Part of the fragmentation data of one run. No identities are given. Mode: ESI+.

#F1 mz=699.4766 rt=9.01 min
{"mz": [699.4753,447.2901,563.5059,334.1609,506.3427,235.1751,352.2073,371.8065,158.0849,172.0568,425.2610,531.2314,161.0201,151.0104,334.1838,361.0346,233.2191,316.1004], "height": [100,4,4,4,4,3,3,3,3,3,3,3,3,3,3,3,3,3]}

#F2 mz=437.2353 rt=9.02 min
{"mz": [437.2360,184.8902,197.0539,206.0301,248.1650,81.8720,179.1448,319.3069,375.3248,187.1136,353.0606,354.3317,86.0463,162.9961,425.9171,195.0999,212.9986,432.0061], "height": [100,23,9,8,8,7,7,7,7,7,7,7,6,6,6,6,6,6]}

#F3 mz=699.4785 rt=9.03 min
{"mz": [699.4741,172.0966,506.3383,255.1536,563.3549,390.2514,102.1318,194.0685,697.6729,87.0468,184.8884,82.9475,301.2243,284.8102,697.7307,643.4150,621.4146,157.1341], "height": [100,4,4,3,3,3,3,3,2,2,2,2,2,2,2,2,2,2]}

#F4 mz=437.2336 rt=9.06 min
{"mz": [437.2352,184.8880,173.0099,86.1054,95.0957,130.0889,149.0286,197.0485,283.1535,337.0039,356.2240,167.1051,105.0701,299.8805,343.2618,141.0197,376.3741,356.2765], "height": [100,13,10,10,7,7,6,6,6,6,6,6,6,5,5,5,5,5]}

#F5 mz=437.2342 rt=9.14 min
{"mz": [437.2355,184.9891,126.0689,140.0699,253.8763,397.2726,435.2160,160.1183,271.1252,344.3120,238.0862,280.1243,254.1052,277.2076,361.3088,434.3395,435.3239,135.0829], "height": [100,7,7,7,7,7,6,6,6,6,6,6,6,6,5,5,5,5]}

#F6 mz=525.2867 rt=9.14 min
{"mz": [525.2863,242.8423,184.8932,293.1612,301.2090,320.8660,183.0653,119.0538,523.2687,295.1147,523.6063,289.1622,338.9150,517.7249,185.0838,435.2722,140.0770,193.1032], "height": [100,9,9,8,8,8,7,7,6,6,6,6,6,6,6,6,6,6]}

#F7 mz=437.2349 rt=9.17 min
{"mz": [437.2357,229.1543,184.8883,435.2191,87.0432,129.9643,190.9988,172.0983,121.1038,165.1324,131.0885,180.0748,435.2458,185.0488,205.1582,278.2050,314.1917,161.1013], "height": [100,11,11,8,8,7,7,6,6,6,6,6,5,5,5,5,5,5]}

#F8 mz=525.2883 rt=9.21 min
{"mz": [525.2895,190.9048,264.1261,523.3295,184.8911,522.6055,234.9315,93.0885,166.1199,523.2736,163.1028,385.2182,97.0989,175.1159,236.1322,478.3927,502.7289,479.4368], "height": [100,13,11,9,8,7,7,7,6,6,6,6,6,5,5,5,5,5]}

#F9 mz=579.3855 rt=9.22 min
{"mz": [579.3881,577.3699,467.2610,465.2464,577.5194,466.2405,449.2545,62.0894,521.3090,254.0988,269.1357,249.2404,467.3443,295.9212,367.0957,318.8633,443.3300,212.0511], "height": [100,40,36,22,21,13,13,12,12,11,11,11,11,10,10,10,10,10]}

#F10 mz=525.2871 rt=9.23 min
{"mz": [525.2882,184.8881,264.1262,107.0491,523.6099,208.0954,163.1104,283.8346,236.1273,201.0955,137.1325,343.0814,389.3059,219.1522,122.1472,523.2701,137.1540,146.9105], "height": [100,26,8,8,7,7,7,7,7,7,6,6,6,6,6,6,6,6]}

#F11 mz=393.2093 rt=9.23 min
{"mz": [393.2074,184.8903,391.3130,375.8229,87.0455,149.1306,137.1051,175.1158,374.0408,137.0237,97.1010,140.9701,307.1633,326.0450,217.1616,254.1037,254.8958,132.0917], "height": [100,22,18,13,12,12,12,11,11,11,11,11,11,11,10,10,10,10]}

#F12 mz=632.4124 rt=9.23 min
{"mz": [632.4075,158.0838,184.8892,572.3933,630.4034,267.1371,284.8120,573.3951,293.1730,266.1361,350.1609,244.1328,341.1511,327.0759,457.2918,570.3824,298.6906,171.1403], "height": [100,24,24,23,22,22,21,19,18,18,18,17,17,15,15,15,15,14]}

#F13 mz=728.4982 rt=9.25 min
{"mz": [728.4957,589.5218,117.0902,311.1062,312.1089,671.4590,505.3374,672.4507,503.3271,466.3346,215.1436,563.3604,186.1182,331.2059,449.1664,469.0989,388.2395,482.8459], "height": [100,13,8,7,5,5,5,5,4,4,4,4,4,4,4,4,4,3]}

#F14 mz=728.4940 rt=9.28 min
{"mz": [728.4927,589.5125,389.2503,306.1731,505.3241,672.4422,158.0947,109.1030,621.4214,284.8136,589.5535,95.0878,621.4611,117.0903,537.3371,590.5153,172.0928,572.3990], "height": [100,11,6,5,4,4,4,4,3,3,3,3,3,3,2,2,2,2]}

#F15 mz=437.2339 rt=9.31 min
{"mz": [437.2354,184.8893,434.3283,109.1012,93.0713,435.1758,172.0924,435.3000,97.0264,261.0610,303.1341,95.0899,111.1203,391.1870,403.3380,217.1939,157.0819,370.7650], "height": [100,13,13,11,10,9,9,8,7,7,7,7,7,6,6,6,6,6]}

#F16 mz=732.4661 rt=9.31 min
{"mz": [732.4663,729.0035,729.4985,728.4950,306.1665,730.0075,288.1607,672.4542,260.1612,463.2539,501.2993,673.4428,620.3631,249.1092,90.9775,560.3246,730.4608,125.0644], "height": [100,54,50,49,39,37,24,18,14,14,13,13,12,12,11,11,10,10]}

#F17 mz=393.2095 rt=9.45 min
{"mz": [393.2106,149.0263,100.0811,349.3047,179.1776,391.2818,150.0350,156.0968,377.1998,391.3283,123.0827,230.1271,120.0817,116.8928,265.1234,332.3130,153.0939,390.0867], "height": [100,14,11,11,10,10,9,9,9,9,9,8,8,8,8,8,8,8]}

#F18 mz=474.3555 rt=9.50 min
{"mz": [474.3551,307.1111,363.1776,251.0489,431.3560,472.3379,308.1122,251.1016,363.2363,181.0977,305.1296,230.2386,309.1731,255.0671,89.0613,362.1866,345.1683,321.2779], "height": [100,40,36,32,32,27,23,19,19,18,17,17,17,16,15,15,14,14]}

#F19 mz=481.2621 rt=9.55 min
{"mz": [481.2617,434.3088,90.9926,235.1355,89.0631,137.0329,209.0541,97.0244,240.0932,284.8228,301.0966,315.2775,393.3479,464.8505,393.7777,98.9883,301.1552,378.2504], "height": [100,8,7,6,6,6,6,6,6,6,6,6,6,6,5,5,5,5]}

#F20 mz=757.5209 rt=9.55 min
{"mz": [757.5169,755.4482,749.3740,262.0476,258.9484,505.3340,195.0027,117.0948,320.8615,390.2536,445.7227,449.2792,152.1557,150.9810,284.8111,451.3682,158.0774,251.0795], "height": [100,6,5,5,4,4,4,4,4,4,4,4,4,4,4,4,4,4]}

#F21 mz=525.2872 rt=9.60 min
{"mz": [525.2879,481.2906,184.8883,190.9038,523.2789,457.3022,202.1652,241.0428,302.8134,381.3962,523.4601,171.1376,482.2740,368.8954,477.3277,239.0810,321.0961,308.8132], "height": [100,12,9,9,8,7,6,6,6,6,6,6,6,5,5,5,5,5]}

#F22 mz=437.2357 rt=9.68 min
{"mz": [437.2317,172.0930,186.1147,199.1940,165.9837,317.2920,236.2673,396.1830,85.0644,389.2304,158.0821,277.2600,297.1871,333.0373,139.0763,232.2755,265.1745,186.1450], "height": [100,14,12,9,8,8,8,8,7,7,7,7,7,7,7,7,7,7]}

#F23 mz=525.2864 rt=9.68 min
{"mz": [525.2869,523.2857,523.4021,184.8850,252.8699,459.8106,289.8144,172.1008,182.0643,522.5941,456.3687,487.6661,523.6058,359.0086,365.2804,508.5069,254.1056,522.5203], "height": [100,12,11,8,8,7,6,6,6,6,6,6,6,5,5,5,5,5]}

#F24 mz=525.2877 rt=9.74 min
{"mz": [525.2867,184.8881,190.9023,522.5981,120.9679,152.1188,135.0042,136.1151,413.6823,522.6554,211.1601,441.3434,479.3641,158.0797,288.9828,345.3119,523.4298,315.1572], "height": [100,21,13,9,9,8,8,8,8,8,7,7,7,7,7,7,7,7]}

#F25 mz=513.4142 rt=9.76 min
{"mz": [513.4147,471.3839,282.2240,184.8853,173.0960,190.8969,167.0792,202.9543,343.2282,120.9898,275.9809,288.0779,307.1106,163.1559,177.1628,260.1075,277.2967,137.1259], "height": [100,13,10,10,9,9,8,8,8,8,8,8,8,8,8,8,8,7]}

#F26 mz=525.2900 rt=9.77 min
{"mz": [525.2881,190.9012,284.8146,523.2732,156.9920,522.6043,523.5801,181.9546,164.9227,295.9550,95.0859,110.1040,231.1351,296.3005,396.7613,388.4077,389.2465,383.9623], "height": [100,14,9,9,8,7,7,7,7,7,7,7,7,6,6,6,6,6]}

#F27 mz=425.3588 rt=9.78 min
{"mz": [425.3579,172.1324,405.3766,129.0751,107.1004,87.0449,177.0147,149.0018,273.1516,174.0955,111.1159,172.0910,348.7040,184.9015,211.1459,324.3312,114.9579,272.2456], "height": [100,10,10,9,8,7,7,7,7,7,6,6,6,6,6,6,6,6]}

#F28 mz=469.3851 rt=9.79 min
{"mz": [469.3883,172.0979,95.0975,90.9793,467.3543,161.0654,101.0658,192.0329,226.9356,259.1403,421.2164,281.1032,287.2386,377.2458,389.7959,289.2872,177.0623,421.3715], "height": [100,12,9,9,8,8,8,8,7,7,7,7,7,6,6,6,6,6]}

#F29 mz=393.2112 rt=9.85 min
{"mz": [393.2074,149.0228,252.1294,391.2878,90.9850,172.1037,345.1903,353.2145,114.0327,219.1844,163.1153,246.1743,390.2673,184.8826,130.0954,310.1454,331.2229,123.1179], "height": [100,26,18,16,16,15,13,13,13,13,12,12,11,11,11,11,11,11]}

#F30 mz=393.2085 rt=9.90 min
{"mz": [393.2090,172.0938,391.1965,354.3738,151.1202,324.2666,173.0952,158.0812,157.1140,391.2799,90.9774,201.1572,357.2146,141.0242,119.0842,165.0938,300.7998,258.2737], "height": [100,19,15,12,11,11,10,9,9,9,8,8,8,8,8,8,8,8]}

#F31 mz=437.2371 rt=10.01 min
{"mz": [437.2349,186.1086,109.1011,87.0450,420.3889,111.0804,150.9933,136.1200,119.0822,186.1292,235.0868,240.0840,247.1328,223.1071,228.0421,175.1526,169.1050,149.1306], "height": [100,13,10,7,7,7,7,6,6,6,6,6,6,5,5,5,5,5]}

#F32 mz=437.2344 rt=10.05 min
{"mz": [437.2363,435.2292,186.1148,184.8875,172.1021,189.0996,250.1796,237.1578,109.1068,305.1806,167.1436,187.1448,375.1872,251.2529,273.0773,278.0688,307.1667,420.3849], "height": [100,17,11,11,10,9,8,8,8,8,7,7,7,7,7,7,7,7]}

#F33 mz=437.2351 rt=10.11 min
{"mz": [437.2347,268.1172,172.0963,186.1132,435.2863,184.8868,147.1224,225.2260,347.2059,375.8726,121.1070,215.1798,248.8700,134.1028,177.1602,143.0878,227.0733,107.0839], "height": [100,13,9,7,7,7,7,6,6,6,6,6,6,6,6,6,6,6]}

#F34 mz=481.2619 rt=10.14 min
{"mz": [481.2630,315.1924,357.1243,461.4362,256.9623,171.1218,148.9823,313.0961,438.1794,291.0137,172.0941,429.4148,209.1430,277.1939,345.1356,344.2230,108.8581,111.0529], "height": [100,9,9,9,8,8,7,7,7,7,7,7,6,6,6,6,6,6]}

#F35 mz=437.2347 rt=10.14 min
{"mz": [437.2344,303.1174,435.2212,156.1388,268.1227,176.8057,158.1022,135.0851,148.1173,267.1106,107.0859,434.3472,371.2466,391.3612,289.2970,297.1392,101.0557,368.3185], "height": [100,9,8,7,6,6,6,6,6,6,5,5,5,5,5,5,5,5]}

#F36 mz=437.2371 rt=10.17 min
{"mz": [437.2341,268.1137,186.1142,135.1173,354.3011,435.2120,99.0277,107.0838,357.1686,431.4436,137.1304,130.0886,167.0918,213.1171,321.2701,377.1796,87.0411,98.9901], "height": [100,12,8,8,7,7,7,6,6,6,6,5,5,5,5,5,5,5]}

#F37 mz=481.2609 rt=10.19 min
{"mz": [481.2626,479.2418,254.0974,111.1191,153.8570,121.1059,172.1025,478.3240,116.0495,182.9022,98.9840,184.8925,335.1666,313.1735,161.1031,150.0566,374.2707,255.1969], "height": [100,15,12,10,9,8,8,8,8,8,7,7,7,7,7,7,7,7]}

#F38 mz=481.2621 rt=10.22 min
{"mz": [481.2607,479.2484,172.0948,315.1855,184.1464,371.7218,437.1860,149.1376,434.3080,253.0738,109.1009,177.0135,479.4184,95.0857,158.0847,167.1485,214.0557,268.1188], "height": [100,15,11,9,8,8,8,7,7,7,7,7,7,7,7,7,7,7]}

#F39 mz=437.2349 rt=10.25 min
{"mz": [437.2342,187.1164,119.0972,173.0938,116.9893,172.1018,399.2818,89.0537,90.9773,125.0930,110.1040,121.0995,137.1305,173.1169,243.1240,356.1971,169.1074,268.1197], "height": [100,8,7,7,7,6,6,6,6,5,5,5,5,5,5,5,5,5]}

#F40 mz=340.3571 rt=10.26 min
{"mz": [340.3553,172.0983,102.0924,249.1553,95.0878,109.1022,189.0064,266.2440,151.0982,273.1514,278.2640,79.0530,137.0839,152.1139,209.1948,311.1471,102.1095,338.2672], "height": [100,20,11,11,10,10,10,10,10,9,9,9,9,9,9,9,9,9]}

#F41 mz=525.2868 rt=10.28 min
{"mz": [525.2849,523.3787,523.2561,479.3792,163.0035,185.8822,87.0448,147.0066,97.1007,149.0672,389.2777,192.8960,271.2100,363.3192,399.3906,481.2132,186.1114,341.0918], "height": [100,16,16,14,12,11,10,10,10,10,10,10,10,10,10,10,9,9]}

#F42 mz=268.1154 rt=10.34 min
{"mz": [101.0607,186.1123,172.0986,189.1735,187.1175,229.1331,147.0502,185.0298,105.0634,244.8320,87.0462,224.1029,88.0363,128.0586,116.1161,222.0129,194.1045,98.9831], "height": [100,65,45,21,21,15,15,14,13,13,13,13,12,12,12,12,11,11]}

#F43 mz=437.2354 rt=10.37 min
{"mz": [437.2331,273.1548,135.0066,241.0797,175.0814,289.1552,187.1093,199.0680,373.3487,146.9850,205.0212,435.2843,81.0717,268.1221,186.1144,171.0647,389.3878,390.2315], "height": [100,15,12,11,11,11,11,10,10,10,10,9,9,9,9,8,8,8]}

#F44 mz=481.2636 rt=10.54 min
{"mz": [481.2603,172.1017,479.2455,184.8891,228.1260,279.1537,344.9836,205.1807,111.1159,133.0024,165.1655,177.0413,277.0586,401.2148,95.0879,411.0630,413.2773,255.1100], "height": [100,19,18,16,12,12,12,11,11,11,10,10,10,10,10,10,10,9]}

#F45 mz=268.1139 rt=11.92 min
{"mz": [101.0584,186.1097,172.0972,140.0123,183.0838,87.0449,146.0960,153.9916,222.1354,88.0472,96.9277,129.0718,102.0586,171.0816,207.8929,207.0740,129.9654,176.1575], "height": [100,41,24,13,12,12,11,11,10,10,10,10,10,10,9,9,9,9]}

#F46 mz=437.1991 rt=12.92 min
{"mz": [437.2028,162.9987,213.0149,303.1279,299.1639,135.0015,371.2536,334.1859,214.2623,276.1398,394.2169,151.9861,253.1532,370.1725,295.0604,216.1227,226.9502,132.9975], "height": [100,48,22,21,19,18,16,16,16,16,15,15,15,15,14,14,14,14]}

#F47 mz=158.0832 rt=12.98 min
{"mz": [156.0836,128.0632,130.0903,119.0747,141.0753,80.0521,77.0396,104.0502,86.0613,154.0676,112.0712,131.0783,78.0338,146.0723,155.0583,156.1803,87.0125,116.0637], "height": [100,21,19,15,14,13,8,8,8,8,7,7,7,6,6,5,5,5]}

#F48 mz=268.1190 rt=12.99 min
{"mz": [101.0612,87.0442,186.1147,187.1207,172.0974,222.1280,266.2827,116.9778,132.9855,126.0947,222.0892,195.0853,192.0928,168.9904,227.1627,116.9498,166.8473,203.0614], "height": [100,41,30,17,14,13,12,12,12,11,11,11,10,10,10,10,10,10]}

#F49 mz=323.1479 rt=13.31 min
{"mz": [323.1469,172.0963,260.0137,308.0319,251.1254,290.0224,278.0217,254.1010,87.0447,173.1009,245.9914,228.8981,233.0410,186.1121,133.9768,87.0620,140.0023,284.1656], "height": [100,43,35,29,28,27,25,22,21,20,17,15,14,13,13,13,13,13]}

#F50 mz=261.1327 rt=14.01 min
{"mz": [261.1317,164.1074,107.0904,175.1161,232.1160,147.0819,134.0985,90.9758,220.1733,259.2755,76.8838,97.0266,177.0086,145.0667,206.0905,152.0581,170.0735,136.0901], "height": [100,10,10,9,9,9,9,9,8,8,7,7,7,7,7,7,7,7]}

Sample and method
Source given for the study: environmental samples
Acquired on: maXis
Preparation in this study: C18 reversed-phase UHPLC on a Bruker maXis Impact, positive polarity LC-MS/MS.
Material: bacterial isolate
Setting: cave
Dataset: Cave Bacteria Metabolic Profiling
MassIVE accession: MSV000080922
